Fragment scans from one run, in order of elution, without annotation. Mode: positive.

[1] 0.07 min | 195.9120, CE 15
above 60% of base peak: 112.9236, 118.0671, 125.0714, 136.9328, 138.0654, 170.0310, 180.0814. 25-60%: 142.9295.

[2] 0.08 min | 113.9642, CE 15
above 60% of base peak: 113.9664.

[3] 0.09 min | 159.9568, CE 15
above 60% of base peak: 139.1553, 147.0812. 25-60%: 116.9748.

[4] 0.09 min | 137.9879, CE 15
above 60% of base peak: 115.0535.

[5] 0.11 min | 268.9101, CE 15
above 60% of base peak: 132.9038, 210.8801. 25-60%: 105.8559, 111.0326, 112.0598, 119.0164, 122.9635, 144.1087, 149.9042, 149.9082, 150.9141, 152.9291, 165.9948, 166.9337, 166.9392, 168.9265, 195.0320, 240.0888.

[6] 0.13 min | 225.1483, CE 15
above 60% of base peak: 132.9062, 149.9057, 225.1487. 25-60%: 132.9021, 167.9151. 5-25%: 111.9849, 124.8977, 130.9087, 147.9145, 149.0973, 151.0404, 151.9055, 152.9028, 166.9333, 168.9239, 190.9424, 204.8294, 209.0336.

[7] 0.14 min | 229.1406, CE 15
above 60% of base peak: 132.9034. 5-25%: 115.9650, 143.0600, 148.9041, 148.9231, 150.9099, 151.0353, 151.0401, 154.8981, 158.9278, 166.9332, 168.8770, 174.0918, 176.9051, 177.8827, 202.1177, 203.8488.

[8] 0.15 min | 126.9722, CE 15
above 60% of base peak: 126.0926.

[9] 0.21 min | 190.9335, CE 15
above 60% of base peak: 114.9508, 120.0525, 159.9376, 161.0973, 161.1309. 25-60%: 111.8901, 113.9516, 132.9033, 132.9823, 135.0443, 138.0656, 161.8085, 162.1395.

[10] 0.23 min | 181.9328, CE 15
above 60% of base peak: 137.1169. 25-60%: 108.7180, 136.0714.

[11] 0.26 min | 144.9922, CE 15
above 60% of base peak: 112.5337.

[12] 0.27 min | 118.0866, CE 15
above 60% of base peak: 103.7939.

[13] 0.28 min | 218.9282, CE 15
above 60% of base peak: 107.0495, 119.0871, 135.0466, 151.9220, 163.1506, 177.0499. 25-60%: 109.0098, 114.9545, 132.9046, 133.9126, 143.9631, 149.0806, 149.9073, 162.8792, 189.9321, 214.8019. 5-25%: 151.9176.

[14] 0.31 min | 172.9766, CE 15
above 60% of base peak: 109.9497, 142.1264, 144.0616, 147.9092, 149.0250, 160.1997, 160.8286.

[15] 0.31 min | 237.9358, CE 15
above 60% of base peak: 132.9048, 133.9094, 151.9219. 25-60%: 115.9074, 130.9107, 133.9138, 133.9949, 134.9011, 150.9156, 151.9140, 152.0353, 192.9620, 197.9116. 5-25%: 113.9102, 116.9487, 138.9653, 156.8909, 173.9852.

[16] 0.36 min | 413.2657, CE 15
above 60% of base peak: 231.8351. 25-60%: 249.8583, 258.9445, 265.8134, 266.8085, 277.7677, 279.8369, 327.2802, 357.1388, 413.2622. 5-25%: 201.8448, 217.8737, 278.7923, 286.7856, 287.0966, 295.8455, 311.8104, 312.8068.

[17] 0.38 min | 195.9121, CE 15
above 60% of base peak: 136.9329, 139.8483, 172.2209. 25-60%: 106.0208, 124.0858, 126.8939, 127.1041, 133.9084, 138.0658, 138.0702, 139.0640, 155.1958. 5-25%: 128.8955.

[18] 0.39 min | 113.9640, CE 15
above 60% of base peak: 109.3432.

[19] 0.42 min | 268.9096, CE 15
above 60% of base peak: 146.8977, 210.8852. 25-60%: 132.9028, 148.9238, 149.9116, 150.9158, 151.1982, 151.9239, 166.9332, 167.9202, 188.8197, 192.8724, 210.8768, 212.8662, 236.8284.

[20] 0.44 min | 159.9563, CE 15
above 60% of base peak: 140.0681, 142.0800. 25-60%: 102.9979, 122.1195, 124.8970, 149.0886.

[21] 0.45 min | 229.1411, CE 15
above 60% of base peak: 132.9041, 150.9115, 150.9164, 152.8966, 159.8813, 169.9131. 25-60%: 148.9184, 149.9083, 151.9062, 164.9315, 166.9293, 168.9247, 170.0808, 171.8940, 173.9266, 185.0815, 186.9478, 204.8332.

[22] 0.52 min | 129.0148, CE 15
above 60% of base peak: 111.0100. 25-60%: 112.7718, 112.9210, 113.4149.

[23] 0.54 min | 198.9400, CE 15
above 60% of base peak: 126.9752, 140.9179. 25-60%: 112.9234, 122.9759, 130.9299, 138.9726, 164.9820, 182.9581, 192.0492. 5-25%: 112.8409, 115.9560, 117.1275, 127.9734, 134.9685, 143.0343, 155.0825, 161.8946, 170.9439.

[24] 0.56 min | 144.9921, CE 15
above 60% of base peak: 104.0508, 136.9770. 25-60%: 101.0202, 104.9053, 116.9878, 125.9724, 128.0479, 129.0145, 131.9672.

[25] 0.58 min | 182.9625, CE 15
above 60% of base peak: 126.9726. 25-60%: 108.9617, 124.9427, 128.0637, 143.0871, 143.8976. 5-25%: 100.9647, 104.1274, 112.0784, 122.0949, 127.8821, 127.9731, 135.9713, 136.0366, 139.9619, 142.9511, 146.9373, 155.0672.

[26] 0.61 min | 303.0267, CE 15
above 60% of base peak: 160.9074, 204.8956, 220.8749. 25-60%: 176.8835. 5-25%: 159.8980, 162.9030, 176.8995, 176.9035, 182.9623, 192.8773, 192.8840, 198.9416, 205.8978, 220.8696, 222.9071, 235.9720, 260.8559, 264.8687.

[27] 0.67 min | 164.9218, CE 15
above 60% of base peak: 101.4444, 120.1899, 157.5415. 25-60%: 111.4579, 117.4301, 137.8035, 141.6965, 145.3737.

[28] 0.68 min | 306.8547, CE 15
above 60% of base peak: 134.0194. 25-60%: 176.0401, 184.8994, 189.9870, 228.0659, 249.9930, 271.0300. 5-25%: 118.0646, 130.0857, 136.0458, 154.9681, 169.9824, 177.0236, 191.9914, 213.0630, 231.9772, 271.2750, 276.0909.

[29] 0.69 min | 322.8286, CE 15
above 60% of base peak: 110.9783, 136.0485, 142.9507, 149.9811, 180.9023, 204.8897, 223.0245, 269.0614. 25-60%: 122.0793, 126.0190, 126.9997, 128.9877, 170.9969, 174.0757, 182.8899, 209.0178, 249.0396, 288.7875.

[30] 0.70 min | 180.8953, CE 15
above 60% of base peak: 112.0233. 25-60%: 109.0827, 137.9988, 138.0372.

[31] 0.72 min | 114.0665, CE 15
above 60% of base peak: 114.0666. 5-25%: 111.9900. below 5%: 102.0633, 103.1175, 106.9485, 108.9272, 109.1377, 109.1486, 110.0710, 111.9085, 112.0356, 112.0889.

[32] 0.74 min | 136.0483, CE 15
above 60% of base peak: 109.0759, 110.0597, 133.8005. 25-60%: 110.3525.

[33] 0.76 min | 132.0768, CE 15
above 60% of base peak: 114.0673, 132.0774.

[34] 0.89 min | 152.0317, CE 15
above 60% of base peak: 103.0538, 105.0530, 106.0657, 108.0193, 125.0718, 127.0530. 25-60%: 107.0722, 112.0461, 133.0426, 138.0926.

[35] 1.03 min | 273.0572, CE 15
above 60% of base peak: 125.0716, 175.1122. 25-60%: 105.0696, 108.0419, 125.0074, 130.0651, 130.9824, 131.9908, 142.0822, 144.1008, 144.9928, 183.0576, 193.0273, 197.0901, 215.0963, 229.1560. 5-25%: 110.0618, 156.0777.

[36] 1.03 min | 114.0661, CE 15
above 60% of base peak: 114.0660.

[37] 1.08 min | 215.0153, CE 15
above 60% of base peak: 111.0107, 118.9213, 121.0730, 126.0371, 132.0234, 136.0753. 25-60%: 143.0607, 144.0982, 144.1056, 146.9721, 153.0684, 171.1464, 174.1016, 182.9962, 183.0286, 197.1278, 199.1435, 202.0742.

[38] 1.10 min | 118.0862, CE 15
above 60% of base peak: 107.0730, 118.0866.

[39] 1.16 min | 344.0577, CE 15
above 60% of base peak: 109.0749, 114.0655, 124.0626, 124.0772, 127.0038, 127.0204, 139.0242, 143.0582, 157.9670, 187.9447, 214.0570, 222.7959, 232.9354, 239.9763, 247.1269, 248.0314, 269.0584. 25-60%: 109.0507.

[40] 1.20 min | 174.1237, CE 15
above 60% of base peak: 129.9541, 130.0639, 174.1268. 25-60%: 106.0278, 108.0283, 121.0760, 124.9991, 132.0437, 132.0738, 132.0788, 133.0525, 138.0216, 144.0795, 147.0790, 149.0252, 166.1376. 5-25%: 118.0672, 134.0630.

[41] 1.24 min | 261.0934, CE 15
above 60% of base peak: 114.0660. 5-25%: 101.0411, 106.0275, 110.0321, 117.0695, 119.0353, 133.9896, 136.0761, 138.9681, 140.9850, 172.0459, 177.0412, 183.0298, 201.9592, 202.0993, 215.0835, 216.0333, 233.0948.

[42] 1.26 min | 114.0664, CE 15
above 60% of base peak: 104.0165, 114.0688. 25-60%: 105.1571.

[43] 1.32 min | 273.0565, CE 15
above 60% of base peak: 102.0557, 131.0729, 256.0088. 25-60%: 101.0509, 108.9962, 119.0593, 137.9629, 141.0655, 157.1004, 160.9921, 167.9910, 169.0464, 181.0129, 186.1141, 192.9129, 216.0537, 225.0559, 243.1020.

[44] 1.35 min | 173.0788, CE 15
above 60% of base peak: 104.0506, 143.0833, 146.0613, 158.0579. 25-60%: 117.0598, 125.0714, 126.0757, 129.0548, 130.0639, 130.1246, 173.0797. 5-25%: 132.0790, 155.9739, 164.9595.

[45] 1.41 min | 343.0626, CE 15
above 60% of base peak: 112.9914, 152.0551, 167.0330. 25-60%: 105.0688, 114.9601, 124.9917, 137.9621, 150.0650, 153.9971, 158.9277, 185.0383, 187.0318, 195.0675, 197.0748, 204.0318, 225.9858, 252.1436, 316.3110.

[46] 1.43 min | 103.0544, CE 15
above 60% of base peak: 101.7894, 102.2356.

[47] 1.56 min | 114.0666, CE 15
above 60% of base peak: 114.0684. 25-60%: 114.0657.

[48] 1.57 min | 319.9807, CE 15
above 60% of base peak: 240.0213, 240.0287. 25-60%: 120.9734, 132.0421, 132.1050, 144.0379, 144.1009, 158.0834, 167.0026, 172.0070, 173.1027, 176.9163, 208.1027, 208.9634, 215.0263, 222.1136, 241.0292, 296.1924.

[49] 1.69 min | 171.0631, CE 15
above 60% of base peak: 114.0668, 130.0635, 132.0440, 150.0204, 159.0653. 25-60%: 125.0735, 129.0594, 129.0679, 131.0598, 133.0517, 135.0698, 156.0647, 157.0763, 167.8060, 171.0620.

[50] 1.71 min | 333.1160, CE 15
above 60% of base peak: 202.0703. 25-60%: 139.0392. 5-25%: 108.0448, 109.0645, 111.0434, 115.0054, 131.0526, 136.0201, 136.0367, 136.0806, 137.0590, 140.0424, 144.1045, 157.0869, 174.2216, 183.0421, 230.1015, 333.1134.

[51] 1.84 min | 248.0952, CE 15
above 60% of base peak: 136.0621. 5-25%: 107.0495, 110.0241, 119.0351, 137.0449, 162.0778. below 5%: 135.0446, 137.0569, 137.0644, 148.0612, 163.0846, 166.0916, 178.0757, 183.1125, 192.0522, 204.1134, 206.0713, 206.0806.

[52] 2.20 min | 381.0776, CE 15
above 60% of base peak: 141.0735, 147.0809, 179.0664, 193.0877, 205.0825, 206.0816, 207.0635, 209.1145, 345.1935. 25-60%: 127.0885, 131.0838, 149.0965, 186.0316, 219.9805, 245.1032, 275.0757, 285.0226, 285.1852.

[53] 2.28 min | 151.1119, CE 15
above 60% of base peak: 108.0810, 141.9027, 148.0495. 25-60%: 109.0748, 138.0587.

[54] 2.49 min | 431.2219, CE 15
above 60% of base peak: 144.0444, 256.9775. 25-60%: 117.0704, 120.0897, 156.0028, 170.9791, 212.1142, 257.0762, 257.0822, 275.0920, 370.2055. 5-25%: 145.0447, 149.0968, 159.0323, 173.1115, 200.1261, 217.0148, 272.8914.

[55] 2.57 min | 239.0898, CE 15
above 60% of base peak: 104.1240, 108.0498, 137.9275, 172.0812, 239.0866, 239.0933. 25-60%: 103.0561, 109.0674, 116.0590, 127.8638, 155.0602, 165.0688, 167.0761, 168.0643, 193.1328, 212.0745, 213.7646, 216.9359.

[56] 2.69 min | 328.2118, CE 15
above 60% of base peak: 109.1030, 147.9821. 25-60%: 105.0694, 123.1154, 133.1023, 147.9855, 148.0154, 149.0958, 163.0043, 169.0791, 253.1462, 328.2127. 5-25%: 137.0606, 152.0668, 165.0751, 175.1106, 185.0932, 309.0870.

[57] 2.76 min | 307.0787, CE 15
above 60% of base peak: 147.9842, 163.0072. 25-60%: 147.0127. 5-25%: 108.0427, 108.0465, 127.9946, 153.0354, 154.0589, 164.0698, 164.9838, 165.9946, 168.0569, 173.0609, 174.9736, 176.0034, 203.9729, 226.9693, 289.1051.

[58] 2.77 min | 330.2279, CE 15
above 60% of base peak: 105.0712, 121.0284, 146.0589, 147.0284, 176.9670, 178.9670, 226.0901, 244.1160, 330.2237. 25-60%: 109.1011, 116.9750, 130.0639, 133.1007, 150.9680, 201.0644, 203.9730, 205.9873, 233.9720.

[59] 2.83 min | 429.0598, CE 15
above 60% of base peak: 157.9919. 25-60%: 172.0078, 190.0170, 215.9972, 234.0070. 5-25%: 132.9965, 144.9976, 158.9958, 176.0022, 176.9861, 188.0023, 354.0289. below 5%: 160.9907, 173.0113, 216.9985, 278.0118, 297.0071, 309.0414.

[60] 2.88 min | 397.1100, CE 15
above 60% of base peak: 221.0804, 223.0952. 25-60%: 176.9605, 177.9956, 203.9757, 221.0744. 5-25%: 126.9859, 141.9930, 167.1053, 172.0753, 206.0022, 207.2218, 221.1142, 222.0822, 223.1289, 235.0915, 353.0336, 378.1805.

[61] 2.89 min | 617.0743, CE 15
above 60% of base peak: 215.9980. 25-60%: 182.0461, 196.0164, 222.0328, 227.9707, 233.9935, 234.0094, 255.0600, 265.0128, 323.9404, 344.2068, 377.0732, 407.2055, 422.1965, 429.0611, 456.0222, 457.7121, 602.3441.

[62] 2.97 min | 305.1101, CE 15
above 60% of base peak: 147.9832, 159.0125, 163.0064, 180.0697, 181.0457, 187.0066, 205.0150, 287.1686. 25-60%: 123.1198, 140.0192, 143.0879, 147.0820, 151.0411, 161.1024, 170.9209, 180.0125, 225.0750, 269.3204.

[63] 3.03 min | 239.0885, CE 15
above 60% of base peak: 115.0562, 168.9799, 239.0880. 25-60%: 103.0538, 109.0275, 119.0186, 124.9913, 127.0072, 131.9485, 133.9113, 154.0093, 160.9311, 165.0690, 171.1158, 175.1126, 196.0896, 202.0777, 212.0888.

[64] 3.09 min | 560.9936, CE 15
above 60% of base peak: 141.0997, 166.9830, 185.1641, 213.1235, 486.2928, 486.3044, 535.2941. 25-60%: 202.1179, 206.1552, 221.0656, 277.0580, 297.0946, 330.0999, 379.0624, 383.0682, 385.2467, 388.0847, 428.7146.

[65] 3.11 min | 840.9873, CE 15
above 60% of base peak: 704.8231, 840.9869. 25-60%: 195.0753, 211.1507, 388.0775, 394.1589, 395.1662, 403.2052, 404.0511, 424.0157, 494.2290, 499.1711, 536.2380, 560.0352, 610.2903, 640.2134, 734.1474, 774.6506.

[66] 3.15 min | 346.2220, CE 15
above 60% of base peak: 139.1133. 25-60%: 285.7134, 346.2174. 5-25%: 100.9337, 107.0842, 110.0985, 119.0170, 121.1029, 127.8843, 144.0561, 157.1223, 163.0061, 201.0896, 204.0149, 240.0724, 241.1464, 320.0555, 343.3377.

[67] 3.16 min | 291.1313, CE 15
above 60% of base peak: 119.0848, 130.0668, 131.0873, 165.0023, 174.0134, 291.1287. 25-60%: 107.0145, 117.0693, 121.9830, 146.0570, 146.0653, 159.0927, 161.0342, 170.0908, 213.0278, 214.0242, 223.0663, 229.0825.

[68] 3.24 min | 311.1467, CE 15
above 60% of base peak: 105.0588, 108.0315, 154.0457, 156.0593, 189.0015, 245.0716, 255.0838. 25-60%: 110.9656, 115.0396, 127.0370, 145.0461, 145.0818, 157.0594, 175.0908, 183.0682, 217.0983, 231.0937, 236.9598.

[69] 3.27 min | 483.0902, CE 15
above 60% of base peak: 307.0789. 5-25%: 289.0720, 308.0833, 309.0838. below 5%: 133.9398, 167.0755, 178.0889, 243.7788, 254.0425, 260.1829, 276.1544, 311.1480, 335.8219, 345.0508, 417.2833, 430.2301, 470.9352, 483.0909.

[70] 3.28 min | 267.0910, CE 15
above 60% of base peak: 161.0779, 185.0741, 203.0839. 25-60%: 116.1249, 121.0515, 132.8903, 142.0641, 147.0614, 149.0793, 151.0217, 163.0917, 165.0385, 166.9163, 175.0559, 176.0578, 186.9878, 189.0674, 231.0766.

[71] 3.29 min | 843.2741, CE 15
above 60% of base peak: 765.0556, 838.7863. 25-60%: 389.8629, 463.2116, 492.4400, 608.0905, 662.7968, 703.2320, 740.2097, 751.8976, 782.1709, 812.9771, 813.8460, 819.0236, 821.4805, 826.4146, 836.5244, 843.2650.

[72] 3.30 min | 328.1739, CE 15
above 60% of base peak: 107.0734, 118.0616, 131.0738, 132.0683, 209.8490, 227.8598, 251.0127, 320.0645. 25-60%: 133.0833, 150.9780, 151.0956, 165.0222, 168.0271, 176.9789, 177.1062, 180.8508, 183.0319, 210.0320.

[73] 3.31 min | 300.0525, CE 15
above 60% of base peak: 122.0582, 151.0580, 158.1004, 197.9992, 258.2747. 25-60%: 104.0518, 107.0582, 126.9362, 135.0282, 151.9760, 163.9717, 166.9975, 177.0385, 190.9948, 204.9769, 221.1066, 265.8260, 283.1011.

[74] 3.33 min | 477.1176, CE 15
above 60% of base peak: 301.1058. 5-25%: 302.1094. below 5%: 303.1120.

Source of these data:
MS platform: Waters SYNAPT G2-S
